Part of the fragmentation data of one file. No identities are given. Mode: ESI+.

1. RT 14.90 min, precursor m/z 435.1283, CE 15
m/z (Th) | 259.0965 | 435.1318 | 255.0541 | 237.0438 | 417.0855 | 273.0649 | 283.0965 | 141.0185 | 159.0289 | 301.0733 | 319.0832 | 301.1071
I | 100 | 41 | 16 | 7 | 5 | 4 | 4 | 4 | 3 | 3 | 3 | 2

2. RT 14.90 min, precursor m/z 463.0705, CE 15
m/z (Th) | 383.1133 | 463.0698 | 421.0478 | 439.0590 | 341.0916 | 360.0625 | 401.1235 | 178.2283 | 421.1391 | 287.0900 | 365.1029 | 440.0204 | 359.1006 | 403.0379 | 286.9623 | 189.0780 | 76.0867 | 445.0216 | 71.0186 | 339.2554 | 96.0985 | 412.1592
I | 100 | 34 | 29 | 23 | 19 | 19 | 14 | 11 | 9 | 8 | 8 | 6 | 6 | 5 | 5 | 5 | 5 | 5 | 5 | 5 | 4 | 4

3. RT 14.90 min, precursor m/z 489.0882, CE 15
m/z (Th) | 489.0881 | 402.0563 | 213.1238 | 313.1073 | 313.0682 | 469.6931 | 429.0493 | 313.0352 | 476.4104 | 383.2669 | 420.9835 | 196.0513 | 295.2333
I | 100 | 5 | 4 | 3 | 2 | 1 | 1 | 1 | 1 | 1 | 1 | 1 | 1

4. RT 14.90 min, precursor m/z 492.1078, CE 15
m/z (Th) | 492.1075 | 316.0746 | 316.1183 | 316.1541 | 376.0344 | 269.0807 | 310.8102 | 93.0209 | 239.2459 | 418.9482 | 186.9174 | 211.0407 | 54.0264 | 190.8906 | 158.1568 | 51.0447
I | 100 | 16 | 4 | 4 | 3 | 3 | 2 | 2 | 2 | 2 | 2 | 2 | 2 | 2 | 2 | 1

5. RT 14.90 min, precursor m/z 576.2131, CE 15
m/z (Th) | 553.1967 | 493.1753 | 535.1864 | 571.2076 | 475.1652 | 447.1718 | 373.7043 | 354.3683 | 267.1239 | 545.7151 | 368.2036 | 465.1822 | 214.9865 | 510.0000 | 234.7683 | 303.9033 | 194.1409 | 246.0064 | 571.2531 | 191.1533 | 232.9993 | 336.9712
I | 100 | 56 | 51 | 16 | 15 | 6 | 5 | 5 | 5 | 5 | 5 | 5 | 5 | 5 | 5 | 5 | 5 | 5 | 4 | 4 | 4 | 4

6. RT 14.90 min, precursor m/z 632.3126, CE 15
m/z (Th) | 632.3115 | 511.2924 | 305.1856 | 180.0754 | 507.2304 | 209.1291 | 120.0554 | 352.0655 | 366.3489 | 365.2525 | 474.5176 | 612.6884 | 180.1023 | 607.7142 | 286.3006 | 335.4122 | 54.9726 | 411.4467 | 97.0067
I | 100 | 16 | 10 | 6 | 6 | 6 | 6 | 5 | 5 | 5 | 5 | 5 | 5 | 5 | 5 | 5 | 4 | 4 | 3

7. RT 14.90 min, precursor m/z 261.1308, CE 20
m/z (Th) | 261.1311
I | 100

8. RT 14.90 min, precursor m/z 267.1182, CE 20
m/z (Th) | 267.1182 | 223.1286
I | 100 | 7

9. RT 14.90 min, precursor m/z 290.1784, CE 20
m/z (Th) | 273.1518 | 195.1374 | 185.0988 | 227.1096 | 213.1481 | 177.1268 | 290.1783 | 149.1317 | 274.1551 | 167.1424 | 199.1146 | 135.1159 | 71.0480 | 248.9010 | 119.0846 | 245.1185 | 159.1161 | 133.1003 | 111.0795 | 267.0903 | 85.0636 | 167.0881
I | 100 | 35 | 32 | 26 | 23 | 17 | 14 | 12 | 8 | 6 | 5 | 4 | 4 | 4 | 4 | 4 | 3 | 3 | 3 | 3 | 3 | 2

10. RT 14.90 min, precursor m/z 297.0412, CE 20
m/z (Th) | 256.0145 | 274.0251 | 202.0037 | 183.9928 | 255.0546 | 212.0246 | 232.9288 | 211.0646 | 210.0089 | 214.9182 | 238.0044 | 169.9774 | 175.9880 | 297.0419 | 187.9879 | 279.2322 | 251.1796 | 250.9393 | 251.0419 | 228.0197 | 209.0120 | 237.0439
I | 100 | 44 | 19 | 13 | 10 | 10 | 8 | 7 | 6 | 6 | 5 | 4 | 4 | 4 | 4 | 4 | 4 | 3 | 3 | 3 | 2 | 2

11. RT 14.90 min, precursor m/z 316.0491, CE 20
m/z (Th) | 251.8992 | 269.9099 | 256.0144 | 233.8888 | 274.0255 | 223.9040 | 241.9148 | 202.0038 | 188.1152 | 113.0961 | 187.1123 | 252.8969 | 275.0798 | 274.9146 | 270.1933 | 292.9273 | 269.1913 | 178.2259 | 272.0635 | 210.8625
I | 100 | 53 | 32 | 23 | 10 | 10 | 7 | 6 | 4 | 4 | 4 | 4 | 4 | 3 | 3 | 2 | 2 | 2 | 2 | 2

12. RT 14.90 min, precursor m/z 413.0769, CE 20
m/z (Th) | 255.0539 | 297.0645 | 353.0536 | 237.0435 | 273.0643 | 237.1110 | 237.1478 | 325.0584 | 413.0811 | 208.0137 | 372.0368 | 237.0556 | 368.2400 | 237.0759 | 219.1388 | 278.0684 | 74.9990 | 167.8172 | 114.8838 | 229.7526 | 219.1010 | 171.8059
I | 100 | 48 | 27 | 26 | 23 | 19 | 16 | 15 | 14 | 12 | 7 | 7 | 7 | 7 | 6 | 6 | 6 | 6 | 6 | 6 | 5 | 4

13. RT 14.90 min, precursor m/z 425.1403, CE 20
m/z (Th) | 249.1100 | 425.1419 | 249.1460 | 249.0761 | 379.0881 | 293.1054 | 250.0323 | 77.0115 | 406.0243 | 418.2544 | 98.1057 | 144.8982 | 346.0291 | 316.2792 | 360.1395 | 192.8361 | 249.0570 | 158.8781 | 340.9776 | 292.7789 | 99.8890 | 135.0428
I | 100 | 46 | 17 | 8 | 6 | 4 | 4 | 4 | 3 | 3 | 3 | 3 | 3 | 3 | 3 | 3 | 3 | 3 | 3 | 3 | 3 | 3

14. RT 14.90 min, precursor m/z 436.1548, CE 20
m/z (Th) | 315.1346 | 297.1240 | 260.0997 | 260.1292 | 61.0397
I | 100 | 8 | 3 | 2 | 2

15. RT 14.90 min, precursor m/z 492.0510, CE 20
m/z (Th) | 492.0503 | 256.0135 | 448.0596 | 311.9747 | 310.9736 | 316.1526 | 466.0703 | 274.0239 | 219.1229 | 215.0699 | 115.9513 | 456.0862 | 132.1236 | 279.9103 | 377.0955 | 402.1209 | 183.8113 | 214.1035 | 71.0228 | 353.0747 | 149.1730
I | 100 | 10 | 7 | 5 | 3 | 3 | 2 | 2 | 2 | 2 | 2 | 2 | 2 | 2 | 2 | 2 | 2 | 2 | 1 | 1 | 1

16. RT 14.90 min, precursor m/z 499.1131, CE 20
m/z (Th) | 341.0908 | 383.1010 | 359.1025 | 323.0814 | 411.0965 | 439.0918 | 421.0815 | 499.1178 | 393.0867 | 357.9777 | 236.9153 | 444.0256 | 301.0258 | 347.2654 | 480.1193 | 458.0354 | 121.0371 | 351.0755 | 323.1842 | 319.0559 | 182.0731 | 55.9624
I | 100 | 24 | 24 | 14 | 10 | 8 | 8 | 7 | 5 | 5 | 5 | 5 | 5 | 4 | 4 | 4 | 4 | 4 | 4 | 4 | 4 | 4

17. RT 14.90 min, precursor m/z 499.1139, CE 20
m/z (Th) | 341.0910 | 383.1000 | 359.1020 | 323.0787 | 178.2254 | 439.0923 | 411.0962 | 499.1181 | 393.0846 | 365.0910 | 341.0666 | 364.1082 | 144.0834 | 481.0950 | 338.8669 | 184.9292 | 496.2513 | 469.3839 | 313.7755 | 74.9780 | 323.1811 | 403.0101
I | 100 | 20 | 18 | 16 | 11 | 9 | 8 | 6 | 5 | 5 | 5 | 4 | 3 | 3 | 3 | 3 | 3 | 3 | 3 | 3 | 3 | 3

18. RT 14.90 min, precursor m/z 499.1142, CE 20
m/z (Th) | 341.0908 | 359.1022 | 301.0260 | 323.0795 | 383.1019 | 439.0909 | 253.0157 | 393.0862 | 421.0815 | 499.1148 | 411.0973 | 319.0370 | 255.0535 | 323.1835 | 253.0386 | 364.1746 | 309.0649 | 419.1035 | 301.0959 | 364.1067 | 447.6994 | 374.2712
I | 100 | 23 | 23 | 19 | 17 | 11 | 10 | 10 | 7 | 5 | 5 | 5 | 5 | 4 | 4 | 4 | 4 | 4 | 4 | 4 | 4 | 4

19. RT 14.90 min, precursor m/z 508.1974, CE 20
m/z (Th) | 333.1690 | 332.1656
I | 100 | 32

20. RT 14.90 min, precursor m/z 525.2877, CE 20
m/z (Th) | 525.2879 | 269.0894 | 345.9407 | 315.0787 | 515.6635 | 369.1548 | 241.8925 | 134.1090 | 404.4898 | 466.9659 | 86.0962 | 238.0308 | 349.1605 | 55.0778 | 224.9241 | 255.0149
I | 100 | 4 | 2 | 2 | 2 | 2 | 2 | 2 | 2 | 2 | 2 | 2 | 2 | 2 | 2 | 2

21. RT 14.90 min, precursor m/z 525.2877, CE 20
m/z (Th) | 525.2882 | 349.1244 | 88.8875 | 263.9086 | 88.8661 | 303.9870 | 129.0406 | 400.3647 | 119.9214 | 316.9555 | 317.9098 | 395.9799 | 311.2802 | 150.0249 | 56.9928
I | 100 | 2 | 1 | 1 | 1 | 1 | 1 | 1 | 1 | 1 | 1 | 1 | 1 | 1 | 1

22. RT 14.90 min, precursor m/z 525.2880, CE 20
m/z (Th) | 525.2881 | 178.2261 | 269.0903 | 511.0388 | 265.0420 | 109.8961 | 423.4047 | 119.0160 | 415.4799 | 410.4698 | 396.8106 | 369.7423
I | 100 | 3 | 2 | 2 | 2 | 2 | 2 | 2 | 2 | 2 | 1 | 1

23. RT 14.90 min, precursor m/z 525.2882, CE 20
m/z (Th) | 525.2884 | 287.2232 | 367.0052 | 222.8262 | 335.9318 | 306.2054 | 394.7439 | 132.8611 | 172.2124 | 350.2360 | 153.0031 | 56.9709
I | 100 | 2 | 2 | 2 | 2 | 2 | 2 | 2 | 2 | 1 | 1 | 1

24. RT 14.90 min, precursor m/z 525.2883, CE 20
m/z (Th) | 525.2886 | 178.2258 | 269.0898 | 345.1219 | 270.0949 | 243.9585 | 243.2540 | 103.0694 | 319.2858 | 182.9714 | 217.1676 | 365.0096 | 420.9875 | 296.7562 | 81.0544 | 116.0487
I | 100 | 5 | 2 | 2 | 1 | 1 | 1 | 1 | 1 | 1 | 1 | 1 | 1 | 1 | 1 | 1

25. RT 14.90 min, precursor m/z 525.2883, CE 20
m/z (Th) | 525.2884 | 178.2276 | 371.1831 | 478.3215 | 404.2177 | 136.1615 | 239.7633 | 451.7578 | 343.4106 | 484.0498 | 366.7419 | 475.8477 | 99.8547 | 57.8900 | 62.0593
I | 100 | 4 | 2 | 2 | 2 | 2 | 2 | 2 | 2 | 1 | 1 | 1 | 1 | 1 | 1

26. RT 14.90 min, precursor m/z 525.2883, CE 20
m/z (Th) | 525.2886 | 178.2258 | 393.3535 | 426.0575 | 297.8125 | 148.1080 | 138.8190 | 120.1326 | 221.8909 | 76.9265 | 196.8111 | 66.0361 | 60.0381
I | 100 | 3 | 2 | 2 | 2 | 2 | 2 | 1 | 1 | 1 | 1 | 1 | 1

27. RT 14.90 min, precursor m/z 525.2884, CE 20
m/z (Th) | 525.2884 | 355.2498 | 354.0057 | 462.0757 | 95.1305 | 507.2933 | 372.7759 | 70.0928 | 326.2600 | 269.8986 | 290.3488
I | 100 | 2 | 2 | 2 | 2 | 2 | 1 | 1 | 1 | 1 | 1

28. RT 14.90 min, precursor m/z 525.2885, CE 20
m/z (Th) | 525.2888 | 178.2270 | 349.1300 | 185.0632 | 503.0323 | 388.2421 | 250.2788 | 359.9380 | 392.9459 | 423.1442 | 153.0634 | 189.0003 | 198.9970 | 165.0305 | 421.2651 | 471.5221
I | 100 | 2 | 2 | 1 | 1 | 1 | 1 | 1 | 1 | 1 | 1 | 1 | 1 | 1 | 1 | 1

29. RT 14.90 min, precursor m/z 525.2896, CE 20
m/z (Th) | 525.2890 | 302.6820 | 304.8125 | 471.2671 | 364.3416 | 150.9578 | 299.8076 | 400.3477 | 433.3627 | 98.0163 | 120.1341 | 458.7090 | 350.1587
I | 100 | 2 | 2 | 2 | 2 | 2 | 2 | 2 | 2 | 2 | 1 | 1 | 1

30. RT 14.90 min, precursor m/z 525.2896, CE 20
m/z (Th) | 525.2892 | 430.6778 | 234.8289 | 273.0760 | 367.7125 | 176.8804 | 144.1842 | 66.9131 | 225.8922 | 283.7692 | 424.2405
I | 100 | 2 | 2 | 2 | 2 | 2 | 2 | 2 | 2 | 2 | 1

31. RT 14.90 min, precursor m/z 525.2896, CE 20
m/z (Th) | 525.2890 | 488.8357 | 238.3024 | 79.0996 | 442.6688 | 331.2099 | 223.2670 | 307.0149 | 237.0424 | 171.9154 | 249.7663 | 179.9911
I | 100 | 2 | 1 | 1 | 1 | 1 | 1 | 1 | 1 | 1 | 1 | 1

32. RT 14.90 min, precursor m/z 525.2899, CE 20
m/z (Th) | 525.2892 | 410.8041 | 271.3170 | 350.3989 | 242.1950 | 446.0933 | 400.1231 | 407.8216 | 80.9216 | 68.8783 | 147.8249 | 148.8288 | 52.9570 | 297.7421 | 135.1033 | 398.2625 | 97.0381
I | 100 | 1 | 1 | 1 | 1 | 1 | 1 | 1 | 1 | 1 | 1 | 1 | 1 | 1 | 1 | 1 | 1

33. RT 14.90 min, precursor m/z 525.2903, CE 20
m/z (Th) | 525.2891 | 165.1199 | 235.2651 | 411.1318 | 214.1287 | 368.8661 | 498.7864 | 67.9528 | 193.8895 | 459.9351 | 257.8023 | 404.2326 | 104.8978
I | 100 | 2 | 1 | 1 | 1 | 1 | 1 | 1 | 1 | 1 | 1 | 1 | 1

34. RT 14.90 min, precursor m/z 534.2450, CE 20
m/z (Th) | 534.2444 | 177.1744 | 156.0764 | 416.1375 | 114.0656 | 428.7380 | 68.9901 | 358.2016 | 532.1050 | 245.1111 | 60.8897 | 383.0872 | 293.7409 | 517.7615 | 229.0654 | 180.9283 | 358.1422 | 119.9758
I | 100 | 3 | 3 | 3 | 2 | 2 | 2 | 2 | 2 | 2 | 2 | 2 | 2 | 2 | 2 | 2 | 1 | 1

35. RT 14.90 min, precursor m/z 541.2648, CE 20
m/z (Th) | 541.2634 | 366.1558 | 322.1378 | 386.1151 | 81.9169 | 316.1712 | 106.9887 | 489.1439 | 248.2050 | 192.9533 | 165.8446 | 188.8182 | 213.0217 | 185.7946 | 77.9671 | 53.9701 | 64.9566
I | 100 | 2 | 2 | 2 | 2 | 2 | 2 | 2 | 2 | 2 | 1 | 1 | 1 | 1 | 1 | 1 | 1

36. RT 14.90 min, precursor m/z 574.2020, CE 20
m/z (Th) | 574.2037 | 178.2270 | 448.3722 | 277.0370 | 161.9878 | 184.9295 | 82.0714 | 349.8026 | 368.9867 | 461.7112 | 178.1684 | 102.8828 | 80.0493 | 387.1291 | 206.1147 | 196.9003 | 102.0381 | 277.1057
I | 100 | 4 | 2 | 2 | 2 | 2 | 2 | 2 | 2 | 2 | 2 | 2 | 2 | 2 | 2 | 1 | 1 | 1

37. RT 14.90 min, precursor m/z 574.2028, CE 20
m/z (Th) | 574.2041 | 398.1576 | 306.8010 | 51.9895 | 451.1129 | 95.8706 | 523.6559 | 110.1167 | 69.9805 | 494.8644 | 182.0809 | 153.9950 | 522.7319
I | 100 | 3 | 3 | 2 | 2 | 2 | 2 | 2 | 2 | 2 | 2 | 2 | 2

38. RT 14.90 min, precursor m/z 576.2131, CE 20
m/z (Th) | 493.1753 | 553.1961 | 475.1658 | 535.1868 | 447.1699 | 214.9865 | 437.1844 | 465.1810 | 511.1844 | 178.2150 | 455.1956 | 438.1564 | 232.9970 | 295.0803 | 222.8657 | 186.9919 | 434.7866 | 212.8343 | 395.8667 | 207.2267 | 327.1386 | 239.0364
I | 100 | 47 | 34 | 30 | 18 | 14 | 11 | 10 | 8 | 8 | 7 | 6 | 6 | 6 | 6 | 6 | 6 | 6 | 5 | 5 | 5 | 4

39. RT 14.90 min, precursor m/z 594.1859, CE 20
m/z (Th) | 553.1591 | 274.0246 | 437.1477 | 232.0134 | 571.1709 | 551.1425 | 359.1167 | 349.1309 | 435.1315 | 375.1120 | 465.1427 | 447.1322 | 273.9892 | 178.2142 | 377.1266 | 281.2676 | 106.9772 | 535.1496 | 171.2084 | 262.9049 | 78.0746 | 70.0647
I | 100 | 28 | 19 | 18 | 17 | 15 | 11 | 11 | 10 | 9 | 8 | 8 | 7 | 6 | 6 | 5 | 5 | 5 | 5 | 5 | 5 | 5

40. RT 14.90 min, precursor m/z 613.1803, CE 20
m/z (Th) | 437.1482 | 415.0919 | 355.0687 | 178.2271 | 255.0540 | 345.1209 | 163.9330 | 121.0929 | 134.0303 | 450.7552 | 569.7517 | 139.0244 | 452.4044 | 341.9984 | 503.0967 | 88.0902 | 511.4695 | 269.9709 | 53.0053 | 319.2726 | 315.1084 | 129.8891
I | 100 | 15 | 7 | 6 | 4 | 4 | 4 | 4 | 4 | 4 | 4 | 4 | 3 | 3 | 3 | 3 | 3 | 3 | 2 | 2 | 2 | 2

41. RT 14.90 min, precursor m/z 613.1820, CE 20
m/z (Th) | 437.1491 | 415.0922 | 355.0711 | 255.0541 | 299.0808 | 273.0635 | 506.1062 | 275.0798 | 257.0694 | 163.9267 | 322.7877 | 433.1024 | 371.0813
I | 100 | 18 | 5 | 3 | 3 | 3 | 2 | 2 | 2 | 2 | 2 | 2 | 2

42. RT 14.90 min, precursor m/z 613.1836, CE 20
m/z (Th) | 437.1491 | 415.0913 | 355.0708 | 255.0544 | 178.2281 | 433.1019 | 437.1845 | 299.0799 | 257.0707 | 55.0205 | 349.0197 | 402.1577 | 385.0781 | 103.0924 | 238.1806 | 62.8925
I | 100 | 17 | 8 | 4 | 4 | 3 | 3 | 3 | 3 | 2 | 2 | 2 | 2 | 2 | 2 | 2

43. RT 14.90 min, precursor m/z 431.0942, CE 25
m/z (Th) | 255.0630 | 237.1465
I | 100 | 2

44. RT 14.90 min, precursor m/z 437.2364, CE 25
m/z (Th) | 437.2371 | 261.1117 | 178.2277 | 261.1252 | 261.1469 | 261.0760 | 225.0445 | 172.9645 | 358.3536 | 240.0952 | 386.4479 | 273.9123 | 279.0522 | 144.9127 | 242.8201 | 99.0105
I | 100 | 10 | 8 | 6 | 5 | 4 | 4 | 4 | 4 | 4 | 4 | 4 | 4 | 3 | 3 | 2

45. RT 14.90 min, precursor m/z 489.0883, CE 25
m/z (Th) | 489.0879 | 402.0559 | 400.0408 | 313.1059 | 178.2281 | 236.0357 | 313.0686 | 254.0593 | 213.1234 | 426.0547 | 481.8442 | 369.0780 | 313.1604 | 271.0281 | 472.0599 | 53.9539 | 251.2917 | 301.6709 | 316.9264 | 117.9549 | 178.0927 | 190.2283
I | 100 | 73 | 15 | 8 | 6 | 6 | 6 | 4 | 4 | 4 | 3 | 3 | 3 | 3 | 3 | 3 | 3 | 3 | 2 | 2 | 2 | 2

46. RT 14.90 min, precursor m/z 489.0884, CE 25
m/z (Th) | 489.0879 | 402.0558 | 236.0358 | 400.0409 | 167.0274 | 313.1047 | 369.0753 | 426.0564 | 205.0716 | 367.0595 | 456.1095 | 208.0544 | 213.1246 | 178.2289 | 330.9948 | 165.0116 | 201.0443 | 306.7670 | 208.0303 | 456.9747 | 389.9916 | 420.6882
I | 100 | 69 | 15 | 14 | 7 | 6 | 6 | 6 | 5 | 4 | 4 | 4 | 4 | 4 | 4 | 4 | 4 | 3 | 3 | 3 | 3 | 3

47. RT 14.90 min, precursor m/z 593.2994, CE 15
m/z (Th) | 288.1346 | 593.2990 | 260.1394 | 401.2198 | 178.2283 | 515.2615 | 459.2578 | 289.1368 | 527.6032 | 286.8402 | 328.8589 | 89.9927 | 561.5188 | 184.0538 | 139.1150 | 226.7489
I | 100 | 36 | 29 | 23 | 17 | 16 | 16 | 11 | 8 | 7 | 7 | 6 | 6 | 6 | 4 | 4

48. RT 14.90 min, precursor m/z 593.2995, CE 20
m/z (Th) | 288.1346 | 260.1398 | 459.2565 | 401.2186 | 289.1382 | 515.2614 | 261.1433 | 86.0968 | 284.1615 | 483.1205 | 272.1762 | 278.7516 | 211.8633 | 593.2985 | 142.8636 | 132.0807 | 187.0875 | 455.8728 | 340.7221 | 332.2224 | 295.8419 | 362.1630
I | 100 | 62 | 28 | 18 | 12 | 8 | 7 | 5 | 5 | 5 | 5 | 5 | 5 | 5 | 5 | 5 | 5 | 4 | 4 | 4 | 4 | 4

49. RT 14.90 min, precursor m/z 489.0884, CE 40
m/z (Th) | 236.0356 | 402.0557 | 167.0277 | 369.0757 | 165.0120 | 367.0597 | 400.0405 | 205.0712 | 208.0545 | 426.0554 | 366.0528 | 136.0759 | 368.0686 | 237.0332 | 330.9965 | 254.0591 | 191.0273 | 204.0631 | 313.1988 | 224.0351 | 154.8459 | 222.0743
I | 100 | 69 | 63 | 38 | 33 | 32 | 31 | 29 | 15 | 11 | 11 | 10 | 8 | 7 | 6 | 6 | 6 | 5 | 5 | 5 | 5 | 4

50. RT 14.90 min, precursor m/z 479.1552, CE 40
m/z (Th) | 243.0906 | 261.1014 | 313.0963 | 303.0499 | 225.0799 | 198.0842 | 197.0808 | 331.1062 | 285.1017 | 208.1044 | 190.0944 | 171.9656 | 279.1112 | 371.4220 | 359.1010 | 189.0914 | 203.1651 | 281.0688 | 467.7582 | 392.2956 | 377.1399 | 186.0783
I | 100 | 53 | 51 | 24 | 18 | 18 | 16 | 14 | 12 | 8 | 6 | 6 | 6 | 6 | 6 | 6 | 6 | 5 | 5 | 5 | 5 | 5

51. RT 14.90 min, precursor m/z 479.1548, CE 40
m/z (Th) | 243.0905 | 261.1009 | 313.0959 | 303.0504 | 331.1064 | 285.1006 | 304.0725 | 332.0667 | 225.0802 | 161.0956 | 197.0807 | 190.0942 | 341.0910 | 208.1048 | 85.0287 | 227.0953 | 246.0667 | 262.0611 | 198.0842 | 453.3380 | 189.0912 | 270.2491
I | 100 | 63 | 49 | 31 | 17 | 13 | 11 | 10 | 10 | 10 | 8 | 8 | 7 | 6 | 6 | 6 | 6 | 6 | 6 | 5 | 5 | 5

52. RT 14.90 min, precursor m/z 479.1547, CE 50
m/z (Th) | 243.0904 | 261.1009 | 303.0494 | 225.0800 | 313.0962 | 189.0800 | 198.0847 | 201.0801 | 331.1065 | 227.0961 | 147.0804 | 197.0808 | 161.0963 | 213.9222 | 282.0681 | 92.0001 | 317.2036 | 161.8208 | 161.8319 | 85.0287 | 133.9697
I | 100 | 59 | 21 | 14 | 11 | 9 | 9 | 9 | 8 | 7 | 7 | 6 | 5 | 5 | 5 | 5 | 5 | 5 | 5 | 5 | 3

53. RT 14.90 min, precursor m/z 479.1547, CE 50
m/z (Th) | 243.0902 | 261.1007 | 225.0796 | 303.0496 | 313.0959 | 201.0794 | 189.0799 | 162.9911 | 144.9805 | 197.0805 | 198.0837 | 279.1112 | 331.1072 | 285.1008 | 282.8690 | 276.2804 | 73.0967 | 341.0909 | 239.1502 | 315.7348 | 473.9336 | 251.7974
I | 100 | 68 | 21 | 15 | 11 | 8 | 8 | 7 | 6 | 5 | 5 | 3 | 3 | 3 | 3 | 3 | 3 | 3 | 3 | 3 | 3 | 3

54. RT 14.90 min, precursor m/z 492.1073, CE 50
m/z (Th) | 269.0795 | 178.2260 | 316.0750 | 268.0711
I | 100 | 6 | 3 | 2

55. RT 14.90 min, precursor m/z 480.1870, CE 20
m/z (Th) | 304.1546 | 480.1869 | 203.0704 | 379.1027 | 221.0810
I | 100 | 50 | 37 | 9 | 2

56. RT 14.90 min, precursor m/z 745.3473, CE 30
m/z (Th) | 569.3138 | 453.7194 | 141.8392 | 396.7332 | 683.0297 | 421.7293 | 636.2243 | 78.0096 | 454.2170 | 522.7510 | 530.6353 | 63.0094 | 79.9447
I | 100 | 4 | 4 | 3 | 3 | 3 | 3 | 3 | 3 | 3 | 3 | 2 | 2

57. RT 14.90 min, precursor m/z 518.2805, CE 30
m/z (Th) | 103.0382 | 147.0643 | 133.0851 | 103.0746 | 89.0589 | 87.0433 | 59.0483 | 131.0693 | 207.1222 | 121.0849 | 163.0958 | 235.1168 | 175.0956 | 147.1007
I | 100 | 10 | 9 | 9 | 9 | 8 | 7 | 5 | 4 | 3 | 3 | 3 | 3 | 2

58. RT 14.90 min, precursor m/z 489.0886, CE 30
m/z (Th) | 402.0561 | 489.0888 | 400.0404 | 236.0359 | 167.0276 | 369.0757 | 426.0557 | 313.1061 | 165.0119 | 443.0840 | 313.1985 | 254.0599 | 213.1241 | 204.0636 | 357.2577 | 440.2389 | 449.7816 | 57.0742 | 87.9350 | 50.9566
I | 100 | 40 | 20 | 13 | 12 | 12 | 10 | 7 | 5 | 5 | 5 | 4 | 4 | 4 | 3 | 3 | 2 | 2 | 2 | 2

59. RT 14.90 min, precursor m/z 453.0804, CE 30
m/z (Th) | 277.0478 | 277.1417 | 453.0797 | 277.1063 | 259.0972 | 277.1575 | 178.2279 | 277.1783 | 163.1331 | 193.1920 | 222.8991 | 259.1337 | 258.8621 | 436.6778 | 186.9908 | 236.9810 | 202.9037 | 431.3786
I | 100 | 19 | 11 | 8 | 5 | 4 | 4 | 3 | 3 | 2 | 2 | 2 | 2 | 2 | 2 | 2 | 2 | 2

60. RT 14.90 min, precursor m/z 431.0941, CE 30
m/z (Th) | 255.0630 | 237.1467
I | 100 | 2

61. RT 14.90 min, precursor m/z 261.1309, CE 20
m/z (Th) | 261.1310
I | 100

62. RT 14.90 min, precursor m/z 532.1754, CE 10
m/z (Th) | 532.1750 | 356.1437
I | 100 | 1

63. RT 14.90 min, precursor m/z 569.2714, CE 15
m/z (Th) | 569.2709 | 393.2388
I | 100 | 28

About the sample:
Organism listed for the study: Homo sapiens
Title: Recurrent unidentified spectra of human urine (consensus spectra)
